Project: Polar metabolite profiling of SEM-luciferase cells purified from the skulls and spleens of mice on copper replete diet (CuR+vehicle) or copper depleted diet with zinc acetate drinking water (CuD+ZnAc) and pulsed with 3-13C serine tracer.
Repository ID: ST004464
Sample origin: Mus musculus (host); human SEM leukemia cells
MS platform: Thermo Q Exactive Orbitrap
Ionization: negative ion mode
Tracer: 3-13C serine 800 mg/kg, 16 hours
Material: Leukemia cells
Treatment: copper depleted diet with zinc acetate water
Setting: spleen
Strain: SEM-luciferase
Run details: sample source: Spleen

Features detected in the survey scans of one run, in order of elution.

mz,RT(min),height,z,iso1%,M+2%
247.978,3.11,2.9e6,-,-,-
174.015,3.11,1.7e6,-,-,-
241.975,3.14,2.2e6,-,-,-
156.996,3.14,1.7e6,-,-,-
214.995,3.16,3.1e6,-,-,-
111.986,3.16,2.9e6,-,-,-
78.906,3.16,1.4e6,-,-,-
178.988,3.18,2.4e6,-,-,-
200.985,3.18,2.0e6,-,-,-
263.972,3.20,2.2e6,-,-,-
202.014,3.24,1.9e6,-,-,-
91.717,3.26,2.9e6,-,-,-
294.961,3.26,2.3e6,-,-,-
286.973,3.26,2.3e6,-,-,-
205.982,3.28,2.7e6,-,-,-
261.990,3.28,2.6e6,-,-,-
105.021,3.28,2.5e6,-,-,-
219.983,3.30,2.3e6,-,-,-
237.977,3.30,2.0e6,-,-,-
156.001,3.35,2.4e6,-,-,-
95.014,3.37,1.7e6,-,-,-
202.014,3.43,3.0e6,-,-,-
128.036,3.43,2.5e6,-,-,-
88.107,3.45,2.7e6,-,-,-
201.997,3.49,2.7e6,-,-,-
241.975,3.49,2.5e6,-,-,-
113.960,3.57,1.6e6,-,-,-
174.015,3.66,2.3e6,-,-,-
170.992,3.68,2.6e6,-,-,-
95.014,3.68,1.5e6,-,-,-
305.979,3.70,2.4e6,-,-,-
111.986,3.76,2.8e6,-,-,-
177.002,3.76,2.3e6,-,-,-
394.917,3.78,3.1e6,-,-,-
138.968,3.78,2.8e6,-,-,-
241.975,3.81,2.7e6,-,-,-
178.988,3.83,2.2e6,-,-,-
618.957,3.85,3.1e6,-,-,-
98.991,3.85,2.7e6,-,-,-
179.996,3.85,2.2e6,-,-,-
88.217,3.85,2.1e6,-,-,-
140.051,3.87,1.6e6,-,-,-
201.997,3.95,2.6e6,-,-,-
189.980,3.97,2.5e6,-,-,-
78.906,3.99,2.4e6,-,-,-
241.975,4.04,2.4e6,-,-,-
230.995,4.10,2.9e6,-,-,-
129.020,4.12,2.3e6,-,-,-
174.015,4.12,2.0e6,-,-,-
192.979,4.14,2.9e6,-,-,-
277.990,4.16,2.5e6,-,-,-
92.998,4.18,2.6e6,-,-,-
199.991,4.22,3.0e6,-,-,-
176.984,4.22,2.6e6,-,-,-
428.934,4.22,2.1e6,-,-,-
126.968,4.26,2.4e6,-,-,-
156.996,4.26,1.7e6,-,-,-
214.995,4.33,3.1e6,-,-,-
153.989,4.33,3.0e6,-,-,-
189.979,4.35,2.7e6,-,-,-
140.990,4.35,2.4e6,-,-,-
88.217,4.35,2.1e6,-,-,-
88.218,4.35,1.9e6,-,-,-
153.990,4.39,2.9e6,-,-,-
152.993,4.39,2.8e6,-,-,-
176.984,4.41,2.9e6,-,-,-
154.994,4.47,3.1e6,-,-,-
91.717,4.47,2.9e6,-,-,-
88.107,4.49,3.0e6,-,-,-
205.974,4.49,3.0e6,-,-,-
217.982,4.52,2.9e6,-,-,-
170.992,4.52,2.6e6,-,-,-
215.988,4.54,2.2e6,-,-,-
147.015,4.54,2.0e6,-,-,-
150.002,4.54,2.0e6,-,-,-
141.985,4.56,2.3e6,-,-,-
84.975,4.56,2.3e6,-,-,-
111.986,4.56,2.2e6,-,-,-
138.002,4.60,2.7e6,-,-,-
130.088,4.60,1.4e6,-,-,-
259.963,4.62,2.2e6,-,-,-
142.963,4.62,1.8e6,-,-,-
179.996,4.64,2.4e6,-,-,-
335.018,4.64,2.0e6,-,-,-
138.968,4.66,2.1e6,-,-,-
263.972,4.66,2.0e6,-,-,-
177.002,4.68,1.2e6,-,-,-
594.980,4.72,3.0e6,-,-,-
428.934,4.72,2.9e6,-,-,-
735.176,4.72,1.3e6,-,-,-
593.983,4.75,1.4e6,-,-,-
180.988,4.75,1.3e6,-,-,-
94.981,4.77,2.9e6,-,-,-
372.959,4.77,1.6e6,-,-,-
618.957,4.77,1.6e6,-,-,-
198.986,4.77,1.3e6,-,-,-
156.996,4.79,1.1e6,-,-,-
176.018,4.81,9.8e5,-,-,-
395.173,4.83,1.9e6,-,-,-
138.992,4.85,2.4e6,-,-,-
364.991,4.85,1.6e6,-,-,-
218.975,4.85,1.3e6,-,-,-
230.995,4.87,1.2e6,-,-,-
625.952,4.87,1.1e6,-,-,-
338.959,4.89,1.5e6,-,-,-
262.984,4.89,1.5e6,-,-,-
142.999,4.89,1.3e6,-,-,-
119.035,4.89,1.2e6,-,-,-
154.981,4.89,1.0e6,-,-,-
228.008,4.91,1.4e6,-,-,-
91.717,4.91,1.3e6,-,-,-
286.973,4.91,9.6e5,-,-,-
791.002,4.93,1.7e6,-,-,-
292.965,4.93,1.4e6,-,-,-
263.972,4.93,1.1e6,-,-,-
157.124,4.93,7.6e5,-,-,-
791.018,4.95,2.5e6,-,-,-
394.762,4.95,2.1e6,-,-,-
417.951,4.95,1.7e6,-,-,-
394.902,4.95,1.1e6,-,-,-
241.975,4.97,1.1e6,-,-,-
258.004,4.98,2.7e6,-,-,-
176.984,4.98,1.2e6,-,-,-
242.176,4.98,1.2e6,-,-,-
305.979,4.98,9.5e5,-,-,-
201.997,4.98,9.0e5,-,-,-
168.013,4.98,8.5e5,-,-,-
822.914,5.00,2.1e6,-,-,-
396.997,5.00,9.6e5,-,-,-
593.984,5.02,9.2e5,-,-,-
165.979,5.02,7.3e5,-,-,-
152.985,5.04,9.7e5,-,-,-
154.058,5.06,2.1e6,-,-,-
88.107,5.06,1.3e6,-,-,-
319.004,5.06,1.2e6,-,-,-
312.173,5.06,1.2e6,-,-,-
380.988,5.06,7.8e5,-,-,-
159.030,5.12,2.2e6,-,-,-
721.161,5.12,2.1e6,-,-,-
395.008,5.12,1.7e6,-,-,-
257.956,5.12,1.4e6,-,-,-
270.043,5.12,1.3e6,-,-,-
154.982,5.12,4.6e5,-,-,-
257.869,5.14,1.7e6,-,-,-
326.188,5.14,1.0e6,-,-,-
156.001,5.14,1.0e6,-,-,-
147.020,5.14,6.4e5,-,-,-
316.040,5.16,9.6e5,-,-,-
94.996,5.16,9.1e5,-,-,-
625.952,5.16,9.1e5,-,-,-
492.933,5.18,9.3e5,-,-,-
261.975,5.20,2.3e6,-,-,-
99.009,5.20,1.8e6,-,-,-
197.983,5.20,1.3e6,-,-,-
395.185,5.20,8.8e5,-,-,-
418.943,5.20,8.8e5,-,-,-
212.076,5.20,8.6e5,-,-,-
707.145,5.22,2.3e6,1,40,-
395.942,5.22,1.3e6,-,-,-
213.982,5.22,1.1e6,-,-,-
205.160,5.22,7.4e5,-,-,-
735.177,5.24,1.5e6,-,-,-
156.996,5.24,6.7e5,-,-,-
377.055,5.25,2.0e6,-,-,-
593.984,5.27,7.5e5,-,-,-
257.873,5.29,8.3e5,-,-,-
595.994,5.31,1.2e6,-,-,-
136.041,5.31,1.1e6,-,-,-
214.995,5.31,6.5e5,-,-,-
289.038,5.33,1.5e6,-,-,-
722.164,5.35,9.4e5,-,-,-
140.990,5.35,7.9e5,-,-,-
198.986,5.35,6.3e5,-,-,-
216.015,5.37,1.9e6,-,-,-
258.093,5.37,1.1e6,-,-,-
396.998,5.37,8.9e5,-,-,-
406.994,5.37,8.7e5,-,-,-
212.018,5.39,7.5e5,-,-,-
236.969,5.39,6.7e5,-,-,-
94.996,5.39,5.0e5,-,-,-
608.976,5.41,1.0e6,-,-,-
230.009,5.41,7.0e5,-,-,-
828.898,5.41,6.5e5,-,-,-
834.905,5.41,6.3e5,-,-,-
415.010,5.43,2.6e6,-,-,-
83.014,5.43,2.5e6,-,-,-
154.004,5.43,9.7e5,-,-,-
205.974,5.43,7.2e5,-,-,-
175.014,5.43,6.8e5,-,-,-
392.037,5.45,2.1e6,-,-,-
394.752,5.45,1.9e6,-,-,-
791.004,5.45,1.6e6,-,-,-
208.986,5.45,1.5e6,-,-,-
395.172,5.45,1.4e6,-,-,-
395.996,5.45,1.3e6,-,-,-
246.985,5.45,8.0e5,-,-,-
605.004,5.45,8.0e5,-,-,-
184.023,5.45,6.1e5,-,-,-
399.962,5.45,5.0e5,-,-,-
71.014,5.47,1.8e6,-,-,-
791.018,5.47,1.6e6,-,-,-
373.023,5.47,1.2e6,-,-,-
138.968,5.47,6.4e5,-,-,-
584.978,5.49,1.7e6,-,-,-
372.958,5.49,1.3e6,-,-,-
152.985,5.49,6.9e5,-,-,-
73.030,5.49,6.8e5,-,-,-
432.921,5.49,5.8e5,-,-,-
587.997,5.51,2.2e6,-,-,-
153.992,5.51,1.8e6,-,-,-
393.039,5.51,7.3e5,-,-,-
179.996,5.51,7.3e5,-,-,-
100.012,5.51,6.6e5,-,-,-
226.997,5.53,2.3e6,-,-,-
144.002,5.53,1.7e6,-,-,-
395.178,5.53,1.7e6,-,-,-
172.026,5.53,1.5e6,-,-,-
395.942,5.53,1.3e6,-,-,-
389.007,5.53,9.8e5,-,-,-
112.004,5.53,7.3e5,-,-,-
144.030,5.53,7.1e5,-,-,-
219.015,5.53,7.0e5,-,-,-
202.987,5.53,6.9e5,-,-,-
146.018,5.53,5.7e5,-,-,-
130.023,5.54,2.3e6,-,-,-
262.989,5.54,1.3e6,-,-,-
365.038,5.54,9.2e5,-,-,-
396.936,5.54,6.8e5,-,-,-
165.041,5.56,2.5e6,-,-,-
555.022,5.56,2.1e6,-,-,-
209.031,5.56,1.7e6,-,-,-
394.759,5.56,1.5e6,-,-,-
410.049,5.56,9.3e5,-,-,-
225.997,5.56,5.9e5,-,-,-
154.982,5.56,5.1e5,-,-,-
161.036,5.56,4.6e5,-,-,-
115.004,5.58,1.9e6,-,-,-
588.992,5.58,9.9e5,-,-,-
191.040,5.58,7.0e5,-,-,-
693.129,5.58,6.7e5,-,-,-
503.196,5.58,6.7e5,-,-,-
234.034,5.60,2.1e6,-,-,-
127.004,5.60,1.7e6,-,-,-
492.933,5.60,9.5e5,-,-,-
113.992,5.60,9.2e5,-,-,-
217.021,5.60,7.5e5,-,-,-
383.049,5.62,2.0e6,1,18,-
124.988,5.62,1.0e6,-,-,-
381.971,5.62,5.9e5,-,-,-
348.030,5.62,5.5e5,-,-,-
537.010,5.64,1.2e6,-,-,-
117.019,5.64,8.7e5,-,-,-
396.998,5.64,5.7e5,-,-,-
131.024,5.64,5.1e5,-,-,-
192.024,5.66,1.1e6,-,-,-
212.076,5.66,5.1e5,-,-,-
372.027,5.66,2.9e5,-,-,-
345.059,5.68,2.6e6,-,-,-
425.005,5.68,2.6e6,-,-,-
408.048,5.68,1.8e6,-,-,-
599.022,5.68,1.6e6,-,-,-
761.971,5.68,8.6e5,-,-,-
277.997,5.68,8.4e5,-,-,-
790.973,5.68,7.6e5,-,-,-
340.205,5.68,6.5e5,-,-,-
593.984,5.68,6.1e5,-,-,-
189.005,5.68,5.4e5,-,-,-
154.981,5.68,5.3e5,-,-,-
335.017,5.68,4.7e5,-,-,-
198.986,5.68,4.3e5,-,-,-
98.993,5.68,4.3e5,-,-,-
401.058,5.68,4.3e5,-,-,-
277.944,5.68,3.5e5,-,-,-
199.023,5.68,3.4e5,-,-,-
277.010,5.70,9.8e5,-,-,-
150.002,5.70,5.6e5,-,-,-
228.951,5.70,4.8e5,-,-,-
84.332,5.70,3.9e5,-,-,-
129.039,5.72,4.6e5,-,-,-
94.981,5.72,3.9e5,-,-,-
292.032,5.72,3.8e5,-,-,-
154.058,5.72,2.7e5,-,-,-
90.327,5.72,1.8e5,-,-,-
226.013,5.74,3.2e5,-,-,-
100.041,5.74,2.9e5,-,-,-
337.043,5.76,3.5e5,-,-,-
200.998,5.76,2.8e5,-,-,-
338.959,5.78,9.8e5,-,-,-
363.038,5.78,9.2e5,-,-,-
292.965,5.78,8.0e5,-,-,-
458.909,5.78,6.9e5,-,-,-
410.962,5.78,5.1e5,-,-,-
133.014,5.78,4.2e5,-,-,-
246.024,5.80,5.6e5,-,-,-
126.968,5.80,3.7e5,-,-,-
183.013,5.80,2.8e5,-,-,-
822.914,5.82,1.1e6,1,45,28
74.025,5.82,2.9e5,-,-,-
429.936,5.84,4.5e5,-,-,-
726.997,5.84,4.0e5,-,-,-
153.020,5.84,2.2e5,-,-,-
116.072,5.86,1.3e6,-,-,-
834.905,5.86,8.5e5,-,-,-
123.009,5.86,6.9e5,-,-,-
210.983,5.86,2.4e5,-,-,-
134.048,5.87,8.7e5,-,-,-
212.984,5.87,5.5e5,-,-,-
164.018,5.87,3.6e5,-,-,-
167.989,5.87,3.2e5,-,-,-
123.995,5.89,3.8e5,-,-,-
154.994,5.89,3.4e5,-,-,-
828.898,5.91,6.3e5,-,-,-
243.990,5.91,4.6e5,-,-,-
234.970,5.91,4.0e5,-,-,-
90.327,5.91,2.3e5,-,-,-
106.996,5.93,1.7e6,-,-,-
791.002,5.93,8.2e5,-,-,-
257.964,5.93,5.5e5,-,-,-
108.022,5.93,4.3e5,-,-,-
258.094,5.93,3.9e5,-,-,-
212.003,5.93,3.7e5,-,-,-
136.993,5.93,2.8e5,-,-,-
269.213,5.93,2.5e5,-,-,-
78.906,5.93,2.4e5,-,-,-
201.026,5.95,7.8e5,-,-,-
495.977,5.95,5.2e5,-,-,-
396.935,5.95,4.8e5,-,-,-
258.000,5.95,4.6e5,-,-,-
257.871,5.95,4.2e5,-,-,-
492.933,5.95,3.1e5,-,-,-
233.977,5.95,3.0e5,-,-,-
212.018,5.95,2.5e5,-,-,-
260.988,5.97,1.9e6,-,-,-
110.025,5.97,9.3e5,-,-,-
791.018,5.97,8.1e5,-,-,-
394.909,5.97,6.1e5,-,-,-
815.925,5.97,5.5e5,-,-,-
88.107,5.97,4.4e5,-,-,-
352.982,5.97,4.3e5,-,-,-
599.951,5.99,3.9e5,-,-,-
225.997,5.99,2.5e5,-,-,-
353.975,6.01,2.8e5,-,-,-
120.070,6.03,1.9e6,-,-,-
114.056,6.03,1.4e6,-,-,-
394.756,6.03,1.0e6,-,-,-
121.030,6.03,1.0e6,-,-,-
91.717,6.03,3.2e5,-,-,-
378.972,6.07,4.7e5,-,-,-
88.107,6.07,2.9e5,-,-,-
84.332,6.07,1.9e5,-,-,-
203.037,6.09,7.5e5,-,-,-
347.044,6.09,2.9e5,-,-,-
127.004,6.11,2.4e6,-,-,-
363.039,6.11,2.3e6,-,-,-
115.004,6.11,1.7e6,-,-,-
274.026,6.11,1.2e6,-,-,-
588.991,6.11,1.0e6,-,-,-
247.027,6.11,7.7e5,-,-,-
774.967,6.11,5.8e5,-,-,-
124.994,6.11,4.9e5,-,-,-
289.037,6.11,4.7e5,-,-,-
137.036,6.11,4.7e5,-,-,-
246.043,6.11,4.6e5,-,-,-
249.026,6.11,3.8e5,-,-,-
719.039,6.11,3.6e5,-,-,-
425.989,6.11,3.4e5,-,-,-
407.065,6.11,3.3e5,-,-,-
105.019,6.13,2.6e6,-,-,-
159.011,6.13,1.3e6,-,-,-
373.023,6.13,7.9e5,-,-,-
447.060,6.13,6.6e5,-,-,-
318.933,6.13,6.0e5,-,-,-
173.026,6.13,2.6e5,-,-,-
106.041,6.13,1.9e5,-,-,-
207.051,6.15,2.2e6,-,-,-
142.015,6.15,1.3e6,-,-,-
300.018,6.15,6.4e5,-,-,-
362.042,6.15,5.3e5,-,-,-
293.033,6.15,3.4e5,-,-,-
390.038,6.16,2.6e6,-,-,-
153.019,6.16,5.4e5,-,-,-
215.838,6.16,4.2e5,-,-,-
146.046,6.16,3.6e5,-,-,-
246.024,6.16,2.7e5,-,-,-
243.063,6.16,2.7e5,-,-,-
126.905,6.18,2.2e6,-,-,-
236.006,6.18,9.0e5,-,-,-
503.050,6.18,6.3e5,-,-,-
201.982,6.18,5.0e5,-,-,-
537.010,6.18,4.1e5,-,-,-
377.055,6.18,3.8e5,-,-,-
318.738,6.18,3.8e5,-,-,-
175.014,6.18,3.5e5,-,-,-
657.037,6.18,3.1e5,-,-,-
393.051,6.18,2.9e5,-,-,-
366.971,6.18,2.5e5,-,-,-
129.022,6.18,2.1e5,-,-,-
97.041,6.18,1.9e5,-,-,-
286.920,6.20,2.4e6,-,-,-
555.022,6.20,1.8e6,1,29,-
